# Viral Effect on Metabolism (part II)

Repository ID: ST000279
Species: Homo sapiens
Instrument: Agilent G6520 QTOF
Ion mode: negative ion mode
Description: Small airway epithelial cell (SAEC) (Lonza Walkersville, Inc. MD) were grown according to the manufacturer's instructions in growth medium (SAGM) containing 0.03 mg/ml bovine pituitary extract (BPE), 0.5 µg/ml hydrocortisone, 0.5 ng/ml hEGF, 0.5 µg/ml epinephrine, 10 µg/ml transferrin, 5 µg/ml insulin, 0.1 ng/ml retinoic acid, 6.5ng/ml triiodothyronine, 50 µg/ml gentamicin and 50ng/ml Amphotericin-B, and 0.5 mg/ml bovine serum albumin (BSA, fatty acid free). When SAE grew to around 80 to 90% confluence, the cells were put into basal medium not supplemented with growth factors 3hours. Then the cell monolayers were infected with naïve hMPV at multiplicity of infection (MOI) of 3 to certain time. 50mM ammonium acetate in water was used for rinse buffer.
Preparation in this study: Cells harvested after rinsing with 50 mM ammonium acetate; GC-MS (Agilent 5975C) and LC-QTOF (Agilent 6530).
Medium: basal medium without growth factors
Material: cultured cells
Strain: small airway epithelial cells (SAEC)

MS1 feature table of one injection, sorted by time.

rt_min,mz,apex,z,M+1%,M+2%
15.50,194.984,1.1e3,-,-,-
15.52,445.286,1.1e3,-,-,-
15.53,192.069,1.4e3,-,-,-
15.53,474.282,1.2e3,-,-,-
15.53,318.148,1.0e3,-,-,-
15.55,187.097,2.6e3,-,-,-
15.55,418.251,1.2e3,-,-,-
15.55,404.231,1.1e3,-,-,-
15.57,173.083,1.4e3,-,-,-
15.57,635.121,1.2e3,-,-,-
15.58,344.031,1.8e3,-,-,-
15.60,263.036,1.8e3,-,-,-
15.60,423.274,1.2e3,-,-,-
15.60,300.048,1.0e3,-,-,-
15.62,435.287,2.3e3,-,-,-
15.62,285.043,2.2e3,-,-,-
15.62,236.988,1.9e3,-,-,-
15.62,176.980,1.1e3,-,-,-
15.62,136.984,1.1e3,-,-,-
15.63,170.970,1.4e3,-,-,-
15.63,337.234,1.2e3,-,-,-
15.65,152.045,2.4e3,-,-,-
15.65,117.016,1.9e3,-,-,-
15.67,154.991,2.6e3,-,-,-
15.68,68.051,1.5e3,-,-,-
15.68,347.006,1.0e3,-,-,-
15.70,276.222,1.5e3,-,-,-
15.70,211.998,1.1e3,-,-,-
15.72,190.017,1.9e3,-,-,-
15.72,280.984,1.1e3,-,-,-
15.72,297.202,1.1e3,-,-,-
15.73,378.100,1.2e3,-,-,-
15.75,583.350,1.3e3,-,-,-
15.77,650.036,1.2e3,-,-,-
15.77,274.054,9.8e2,-,-,-
15.78,302.533,2.3e3,-,-,-
15.78,563.067,1.3e3,-,-,-
15.80,666.011,2.0e3,-,-,-
15.80,235.183,1.2e3,-,-,-
15.80,196.992,1.1e3,-,-,-
15.82,514.300,1.3e3,-,-,-
15.82,192.903,1.1e3,-,-,-
15.83,319.044,2.4e3,-,-,-
15.83,174.955,1.9e3,-,-,-
15.83,231.001,1.1e3,-,-,-
15.83,274.057,1.1e3,-,-,-
15.85,385.092,1.1e3,-,-,-
15.87,264.040,2.4e3,-,-,-
15.87,193.983,1.6e3,-,-,-
15.87,101.024,1.3e3,-,-,-
15.87,784.148,1.1e3,-,-,-
15.87,431.274,1.1e3,-,-,-
15.88,477.333,1.2e3,-,-,-
15.88,323.027,1.0e3,-,-,-
15.88,172.003,9.8e2,-,-,-
15.90,624.983,3.0e3,1,20,-
15.90,609.008,1.9e3,-,-,-
15.90,130.996,1.4e3,-,-,-
15.90,267.044,1.0e3,-,-,-
15.92,535.036,2.1e3,-,-,-
15.92,171.066,2.0e3,-,-,-
15.92,609.014,1.8e3,-,-,-
15.92,78.960,1.3e3,-,-,-
15.92,363.011,1.1e3,-,-,-
15.93,237.092,1.1e3,-,-,-
15.93,522.041,1.1e3,-,-,-
15.95,138.978,2.2e3,-,-,-
15.95,134.917,1.6e3,-,-,-
15.95,282.023,1.6e3,-,-,-
15.95,253.216,1.1e3,-,-,-
15.97,118.943,2.2e3,-,-,-
15.97,365.232,1.5e3,-,-,-
15.97,337.233,1.4e3,-,-,-
15.97,280.984,1.1e3,-,-,-
15.98,288.951,1.4e3,-,-,-
16.00,230.995,1.4e3,-,-,-
16.02,285.045,2.9e3,-,-,-
16.02,253.069,1.4e3,-,-,-
16.02,198.955,1.2e3,-,-,-
16.03,247.053,3.0e3,-,-,-
16.03,133.008,2.3e3,-,-,-
16.03,489.274,1.9e3,-,-,-
16.03,463.034,1.1e3,-,-,-
16.03,330.987,1.1e3,-,-,-
16.03,514.296,1.1e3,-,-,-
16.05,447.061,1.6e3,-,-,-
16.05,130.993,1.3e3,-,-,-
16.05,665.120,1.1e3,-,-,-
16.05,270.938,1.1e3,-,-,-
16.05,515.290,1.0e3,-,-,-
16.07,325.019,1.1e3,-,-,-
16.08,209.069,1.9e3,-,-,-
16.10,205.054,1.2e3,-,-,-
16.10,352.854,1.0e3,-,-,-
16.10,420.255,1.0e3,-,-,-
16.10,533.255,9.9e2,-,-,-
16.12,156.950,1.3e3,-,-,-
16.12,445.288,1.1e3,-,-,-
16.12,517.278,1.0e3,-,-,-
16.13,463.288,1.9e3,-,-,-
